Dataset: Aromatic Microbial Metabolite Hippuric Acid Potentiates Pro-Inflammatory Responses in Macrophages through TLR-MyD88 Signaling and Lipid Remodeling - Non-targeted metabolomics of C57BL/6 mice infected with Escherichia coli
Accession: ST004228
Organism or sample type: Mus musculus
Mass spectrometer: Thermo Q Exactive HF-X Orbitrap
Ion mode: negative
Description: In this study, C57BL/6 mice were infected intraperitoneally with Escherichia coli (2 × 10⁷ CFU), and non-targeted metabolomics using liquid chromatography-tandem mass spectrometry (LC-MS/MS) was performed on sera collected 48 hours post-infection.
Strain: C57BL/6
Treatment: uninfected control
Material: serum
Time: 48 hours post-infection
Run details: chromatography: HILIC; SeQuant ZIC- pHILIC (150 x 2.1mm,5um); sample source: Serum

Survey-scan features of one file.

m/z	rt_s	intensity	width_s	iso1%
147.0621	176	2.8e5	10	-
86.7728	176	2.4e5	10	-
219.1754	177	4.3e6	69	-
378.2415	177	4.1e6	18	16
195.0331	177	1.5e6	8	-
231.0774	177	8.7e5	9	-
381.1779	177	4.8e5	11	41
277.1193	177	4.0e5	29	-
114.0685	177	3.6e5	7	-
143.0712	177	3.2e5	39	-
376.2259	178	7.5e5	20	-
124.0528	178	5.8e5	6	-
186.0559	179	1.1e6	9	-
158.0611	179	3.1e5	9	-
115.0763	180	3.2e6	11	-
179.0349	181	2.9e6	4	-
101.0243	181	1.1e6	16	-
107.0501	181	7.1e5	6	-
208.0560	181	2.6e5	8	-
112.9855	182	3.0e6	17	-
417.1192	182	1.0e6	12	28
415.1973	182	4.3e5	10	-
207.0950	182	3.2e5	12	-
215.1037	183	6.9e5	12	-
96.9773	183	4.5e5	65	-
178.0509	185	2.4e6	29	-
180.0336	185	4.2e5	18	-
70.7714	185	2.3e5	10	-
126.0607	186	2.8e6	25	-
107.0501	186	1.1e6	4	-
380.2572	186	7.3e5	31	27
190.0509	187	2.2e6	11	-
350.2102	187	2.5e5	27	-
146.0610	188	3.4e5	9	-
106.0423	189	2.5e5	13	-
130.0508	190	2.0e6	18	5
115.0763	191	3.1e6	36	-
168.9993	191	2.6e5	11	-
346.1078	191	2.3e5	13	-
101.0607	192	2.8e6	6	-
